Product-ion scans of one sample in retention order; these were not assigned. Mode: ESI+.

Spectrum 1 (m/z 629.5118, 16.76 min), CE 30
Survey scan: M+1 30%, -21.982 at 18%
-----
89.0597: 22
133.0861: 16
171.8823: 17
186.1266: 18
244.1330: 17
629.5061: 100
-----

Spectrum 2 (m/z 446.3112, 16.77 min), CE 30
-----
59.0605: 42
80.9106: 34
88.1120: 100
124.0557: 28
160.1036: 34
345.3118: 29
417.3645: 32
-----

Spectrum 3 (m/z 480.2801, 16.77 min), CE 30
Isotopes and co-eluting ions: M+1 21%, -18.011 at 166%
-----
59.0604: 69
68.1412: 79
88.1116: 100
97.0647: 79
101.6558: 70
123.3982: 67
227.6719: 69
-----

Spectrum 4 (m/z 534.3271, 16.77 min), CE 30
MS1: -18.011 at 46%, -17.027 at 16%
-----
59.0604: 100
77.0575: 43
82.0598: 45
88.1124: 56
-----

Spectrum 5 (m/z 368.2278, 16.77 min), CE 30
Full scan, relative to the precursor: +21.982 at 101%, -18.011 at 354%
-----
130.0391: 75
189.7362: 78
205.5479: 100
239.4017: 80
313.8477: 81
323.0751: 95
-----

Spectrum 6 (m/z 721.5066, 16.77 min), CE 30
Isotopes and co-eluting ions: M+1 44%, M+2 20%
-----
118.1392: 80
136.1743: 80
417.2256: 80
623.6704: 89
696.8372: 87
709.7364: 100
-----

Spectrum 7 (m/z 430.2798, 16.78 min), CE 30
-----
88.1120: 100
103.0857: 36
103.8496: 36
137.1069: 39
158.8164: 36
-----

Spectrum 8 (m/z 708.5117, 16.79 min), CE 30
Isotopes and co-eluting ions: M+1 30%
-----
291.3578: 10
495.2679: 100
551.3278: 88
607.3906: 73
608.3942: 10
663.4547: 34
-----

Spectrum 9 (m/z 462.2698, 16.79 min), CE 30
-----
88.1119: 67
102.1278: 100
118.0294: 54
133.1613: 64
263.7414: 51
401.6660: 57
-----

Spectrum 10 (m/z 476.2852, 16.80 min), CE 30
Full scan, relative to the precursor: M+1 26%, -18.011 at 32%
-----
53.4923: 79
59.6367: 81
92.9089: 100
-----

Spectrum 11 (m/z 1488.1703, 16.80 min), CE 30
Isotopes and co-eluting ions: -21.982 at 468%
-----
164.0082: 18
181.1315: 5
308.2964: 9
365.3046: 45
392.2930: 21
549.5427: 6
591.5721: 100
592.5774: 21
711.5388: 11
712.5362: 25
713.5444: 15
754.5789: 23
755.5770: 24
756.5840: 10
-----

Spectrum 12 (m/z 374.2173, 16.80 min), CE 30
-----
55.9227: 63
57.9903: 55
59.0603: 69
88.1119: 100
97.0646: 73
174.0139: 59
178.9303: 54
370.8728: 60
-----

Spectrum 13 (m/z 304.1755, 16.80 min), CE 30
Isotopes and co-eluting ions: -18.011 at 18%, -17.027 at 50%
-----
65.0531: 79
69.7410: 100
81.8801: 72
154.6582: 94
279.9851: 79
-----

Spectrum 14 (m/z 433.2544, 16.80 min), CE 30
-----
59.0603: 100
88.1118: 65
124.9729: 60
382.9053: 58
430.1264: 62
-----

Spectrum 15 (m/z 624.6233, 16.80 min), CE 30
-----
71.7652: 70
279.1537: 71
512.1443: 81
589.5137: 100
-----

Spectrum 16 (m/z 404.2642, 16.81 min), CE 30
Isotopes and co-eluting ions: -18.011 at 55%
-----
88.1120: 100
383.1700: 38
-----

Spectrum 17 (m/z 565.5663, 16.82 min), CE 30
-----
85.1007: 22
97.9663: 19
97.9754: 19
185.0993: 27
194.9294: 20
203.1091: 36
281.2965: 27
282.2794: 100
299.3075: 32
309.3251: 18
310.3099: 98
327.3362: 24
380.3515: 19
565.5585: 27
-----

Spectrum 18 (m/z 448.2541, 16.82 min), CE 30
-----
68.1623: 27
88.1121: 100
90.4379: 22
123.6515: 26
165.7294: 28
196.4121: 26
200.8514: 29
257.8696: 25
-----

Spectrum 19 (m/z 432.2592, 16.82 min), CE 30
-----
59.8111: 41
65.2379: 41
69.4265: 45
71.3387: 40
79.8681: 42
88.1119: 100
263.0008: 48
-----

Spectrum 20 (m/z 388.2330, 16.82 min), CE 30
-----
88.1119: 100
90.4223: 32
150.0954: 39
-----

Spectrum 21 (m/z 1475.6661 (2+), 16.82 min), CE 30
-----
591.5706: 100
592.5756: 27
711.5357: 33
712.5267: 13
754.5697: 51
755.5732: 26
893.7020: 11
-----

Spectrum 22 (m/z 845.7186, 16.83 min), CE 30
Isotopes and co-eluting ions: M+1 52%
-----
184.0742: 100
238.2575: 43
250.2533: 98
299.9883: 35
302.6931: 33
356.7750: 44
415.6592: 41
-----

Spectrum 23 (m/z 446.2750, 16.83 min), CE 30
-----
79.2504: 38
86.3211: 36
88.1120: 100
151.3676: 43
152.0545: 43
228.5911: 47
267.9146: 39
282.3898: 39
-----

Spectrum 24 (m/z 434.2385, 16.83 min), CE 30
-----
59.0604: 57
68.9642: 46
88.1121: 100
97.0651: 57
158.0529: 44
247.8831: 48
-----

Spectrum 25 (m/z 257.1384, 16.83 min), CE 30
-----
51.9894: 94
196.1633: 100
-----

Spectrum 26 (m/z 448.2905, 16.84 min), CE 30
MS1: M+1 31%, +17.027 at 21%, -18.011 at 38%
-----
59.0603: 19
88.1119: 100
101.0582: 15
199.1870: 14
-----

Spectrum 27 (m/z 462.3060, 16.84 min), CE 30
-----
52.9813: 32
72.9085: 31
88.1119: 100
102.1280: 47
141.1009: 34
192.8662: 34
210.2394: 30
456.9198: 38
-----

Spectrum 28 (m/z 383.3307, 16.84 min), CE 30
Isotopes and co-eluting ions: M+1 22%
-----
95.2355: 15
124.9565: 16
127.1926: 15
134.7234: 17
145.5034: 18
383.3318: 100
-----

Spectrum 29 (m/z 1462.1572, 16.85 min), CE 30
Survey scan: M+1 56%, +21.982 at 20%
-----
184.0734: 25
325.2755: 13
339.2908: 15
591.5704: 100
592.5737: 12
736.3416: 13
-----

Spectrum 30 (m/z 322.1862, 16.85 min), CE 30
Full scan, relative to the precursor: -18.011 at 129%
-----
50.0833: 89
61.9404: 100
76.8103: 81
113.1907: 94
150.6553: 97
174.0329: 88
237.7080: 85
-----

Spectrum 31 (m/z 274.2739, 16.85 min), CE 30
-----
103.0478: 12
113.0588: 16
179.1891: 14
196.1308: 12
239.1274: 20
255.1313: 12
274.2739: 100
-----

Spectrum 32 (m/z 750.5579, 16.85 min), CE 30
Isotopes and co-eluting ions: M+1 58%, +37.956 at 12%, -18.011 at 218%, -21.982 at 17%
-----
88.1119: 100
327.8409: 4
395.8885: 3
514.2400: 3
-----

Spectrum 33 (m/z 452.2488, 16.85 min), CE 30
-----
89.0597: 100
133.0858: 83
239.1491: 71
330.6588: 67
-----

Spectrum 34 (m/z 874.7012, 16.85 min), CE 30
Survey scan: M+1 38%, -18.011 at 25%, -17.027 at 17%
-----
118.9528: 14
184.0725: 100
356.1374: 16
474.3602: 14
-----

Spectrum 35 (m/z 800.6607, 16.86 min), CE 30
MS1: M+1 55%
-----
86.0964: 3
184.0731: 100
238.2535: 9
250.2527: 45
268.2624: 5
590.5886: 4
602.5861: 11
617.5511: 5
620.5961: 4
781.0494: 3
-----

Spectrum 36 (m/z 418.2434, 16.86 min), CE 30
-----
57.0436: 45
59.0605: 90
74.0962: 61
88.1120: 100
323.9487: 44
-----

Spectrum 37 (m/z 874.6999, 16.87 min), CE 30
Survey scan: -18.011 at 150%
-----
155.1741: 24
160.1250: 25
184.0731: 100
432.0517: 26
520.6815: 23
-----

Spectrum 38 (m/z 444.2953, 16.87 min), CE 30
-----
88.1120: 100
90.0746: 24
102.1272: 31
240.1810: 31
-----

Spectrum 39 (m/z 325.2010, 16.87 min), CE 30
-----
51.6576: 76
58.2744: 83
66.5404: 93
89.6644: 77
111.0445: 100
213.2938: 97
-----

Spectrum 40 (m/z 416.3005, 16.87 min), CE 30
-----
53.0660: 26
86.8899: 25
88.1119: 100
102.1273: 31
-----

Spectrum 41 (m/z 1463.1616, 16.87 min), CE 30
-----
184.0731: 7
535.4424: 8
591.5715: 100
592.5770: 8
-----

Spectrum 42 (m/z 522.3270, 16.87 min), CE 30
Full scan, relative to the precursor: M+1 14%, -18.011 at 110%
-----
59.0605: 53
88.1120: 100
95.0497: 40
120.1262: 39
273.9022: 41
-----

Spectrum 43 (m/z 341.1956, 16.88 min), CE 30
-----
72.9059: 100
73.9111: 92
126.1632: 90
-----

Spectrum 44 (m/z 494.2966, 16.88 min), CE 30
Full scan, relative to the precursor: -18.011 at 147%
-----
59.0605: 100
88.1222: 46
124.1188: 50
173.0977: 50
463.1508: 57
-----

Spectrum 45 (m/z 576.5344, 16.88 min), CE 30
-----
74.9290: 45
88.1119: 100
139.0872: 45
443.3710: 51
487.1882: 54
-----

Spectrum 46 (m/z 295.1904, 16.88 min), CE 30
-----
65.6264: 97
91.6992: 83
103.1397: 98
136.7343: 100
260.3005: 90
-----

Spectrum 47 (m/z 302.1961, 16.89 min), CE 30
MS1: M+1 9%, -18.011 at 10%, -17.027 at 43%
-----
65.5108: 81
68.0009: 75
81.0004: 81
83.8608: 100
95.3136: 78
-----

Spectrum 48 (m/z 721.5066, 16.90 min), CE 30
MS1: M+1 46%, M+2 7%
-----
151.5845: 84
155.4345: 93
192.2592: 93
291.8196: 90
332.5564: 100
-----

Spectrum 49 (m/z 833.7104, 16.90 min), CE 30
-----
102.1272: 35
105.8567: 5
250.2530: 15
251.2588: 7
268.2640: 45
269.2675: 25
286.2761: 18
287.2781: 7
472.3256: 6
591.5779: 7
635.6155: 18
638.7444: 6
652.6238: 23
653.6283: 100
671.6389: 12
-----

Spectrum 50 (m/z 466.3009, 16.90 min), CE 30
-----
56.9207: 88
59.3081: 86
64.7607: 85
68.2103: 96
74.7306: 98
88.1121: 88
112.3177: 90
160.2319: 78
178.9238: 100
-----

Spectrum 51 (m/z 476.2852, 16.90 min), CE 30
-----
58.0497: 32
59.0602: 68
88.1122: 100
102.1276: 55
263.9518: 31
309.8748: 31
318.0385: 31
393.4215: 29
-----

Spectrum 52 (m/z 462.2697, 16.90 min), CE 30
-----
59.0601: 32
88.1120: 100
102.1274: 77
129.8995: 29
166.1542: 26
177.1080: 27
234.1252: 30
289.7700: 30
291.0174: 28
-----

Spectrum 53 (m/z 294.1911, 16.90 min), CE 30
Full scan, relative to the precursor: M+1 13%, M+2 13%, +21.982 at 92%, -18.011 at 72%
-----
65.7101: 92
72.6283: 85
223.1317: 100
271.4406: 95
-----

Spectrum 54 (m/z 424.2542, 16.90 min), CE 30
-----
50.6030: 74
78.1524: 66
89.0592: 100
301.9816: 85
-----

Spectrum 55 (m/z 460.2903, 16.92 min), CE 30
-----
59.0602: 33
74.0965: 26
88.1118: 77
102.1277: 45
119.0851: 86
159.0654: 100
383.3136: 65
-----

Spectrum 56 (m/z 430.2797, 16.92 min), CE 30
-----
88.1118: 100
97.1103: 19
111.5478: 19
182.8459: 19
-----

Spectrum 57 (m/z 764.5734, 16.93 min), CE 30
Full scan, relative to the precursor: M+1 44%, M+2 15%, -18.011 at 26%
-----
102.1275: 100
122.9913: 5
222.1942: 6
650.6511: 6
-----

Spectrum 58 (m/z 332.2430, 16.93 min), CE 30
-----
59.4343: 50
71.3784: 47
73.7894: 61
78.9932: 50
88.1116: 100
110.3061: 52
124.6803: 49
243.6595: 50
-----

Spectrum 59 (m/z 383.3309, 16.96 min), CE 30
-----
58.2675: 15
61.2595: 15
118.6558: 15
137.0569: 17
187.8673: 16
383.3305: 100
-----

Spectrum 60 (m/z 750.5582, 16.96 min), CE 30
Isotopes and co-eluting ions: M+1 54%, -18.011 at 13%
-----
88.1119: 100
102.3351: 3
135.5867: 2
145.1290: 2
258.8451: 2
-----

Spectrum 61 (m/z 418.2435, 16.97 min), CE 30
-----
59.0605: 32
74.0963: 65
88.1120: 100
102.1276: 30
295.9976: 29
-----

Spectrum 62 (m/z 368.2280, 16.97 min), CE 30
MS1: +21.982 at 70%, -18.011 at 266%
-----
123.9214: 95
151.0302: 100
335.8358: 89
337.0650: 95
-----

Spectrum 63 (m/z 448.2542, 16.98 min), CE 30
-----
59.0605: 13
88.1118: 100
314.1474: 9
321.0841: 9
-----

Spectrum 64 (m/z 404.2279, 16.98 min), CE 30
-----
88.1117: 100
199.9612: 20
229.6645: 19
-----

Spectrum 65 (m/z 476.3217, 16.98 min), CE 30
-----
59.0603: 100
74.0961: 50
88.1120: 86
102.1277: 52
178.0589: 51
-----

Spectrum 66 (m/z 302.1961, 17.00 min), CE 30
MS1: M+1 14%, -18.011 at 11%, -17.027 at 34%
-----
56.2653: 89
66.5202: 85
75.0320: 71
86.9423: 100
120.6290: 78
145.4883: 70
150.8412: 96
-----

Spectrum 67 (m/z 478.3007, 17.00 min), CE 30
-----
56.0104: 4
59.0605: 5
72.8888: 4
88.1119: 100
88.9007: 4
107.8962: 4
113.8716: 4
160.0716: 5
190.0529: 4
266.0257: 4
-----

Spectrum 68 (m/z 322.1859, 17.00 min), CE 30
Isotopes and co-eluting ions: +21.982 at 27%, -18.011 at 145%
-----
59.1553: 87
80.5706: 87
90.8666: 100
159.5454: 91
167.5815: 100
273.5947: 87
-----

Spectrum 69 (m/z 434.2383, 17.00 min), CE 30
-----
59.0604: 46
74.0964: 66
88.1122: 100
361.0085: 29
409.7546: 30
-----

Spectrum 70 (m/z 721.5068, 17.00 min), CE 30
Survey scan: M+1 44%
-----
147.8879: 84
162.1750: 87
221.2745: 80
293.7430: 81
327.2911: 99
343.9063: 82
353.1929: 91
501.2423: 100
-----

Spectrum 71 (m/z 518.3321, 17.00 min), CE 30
-----
55.9634: 36
59.0603: 64
88.1122: 100
123.0797: 63
240.2575: 54
469.3549: 47
-----

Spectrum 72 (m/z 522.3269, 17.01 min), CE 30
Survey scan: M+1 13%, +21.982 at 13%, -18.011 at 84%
-----
88.1120: 100
89.0410: 66
99.0431: 83
101.0604: 61
122.9172: 66
374.0664: 60
-----

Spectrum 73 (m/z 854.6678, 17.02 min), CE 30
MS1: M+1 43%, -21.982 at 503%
-----
94.9643: 6
153.1796: 6
184.0737: 16
348.4199: 4
396.7885: 4
651.8282: 5
854.6671: 100
-----

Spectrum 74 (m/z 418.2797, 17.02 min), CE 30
-----
59.0603: 28
67.0017: 31
74.0963: 44
88.1122: 100
146.0332: 32
168.8181: 32
385.4451: 31
-----

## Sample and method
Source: Caenorhabditis elegans
MS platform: Thermo Orbitrap ID-X Tribrid
Time: day 1 adult
Method: positive mode lipidomics, C18
Genotype: osm-8(dr170) mutant
Medium: NGM plates with OP50, 51 mM NaCl
Material: whole worms (day 1 adults)
Sample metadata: sample source: C.Elegans tissue
Study: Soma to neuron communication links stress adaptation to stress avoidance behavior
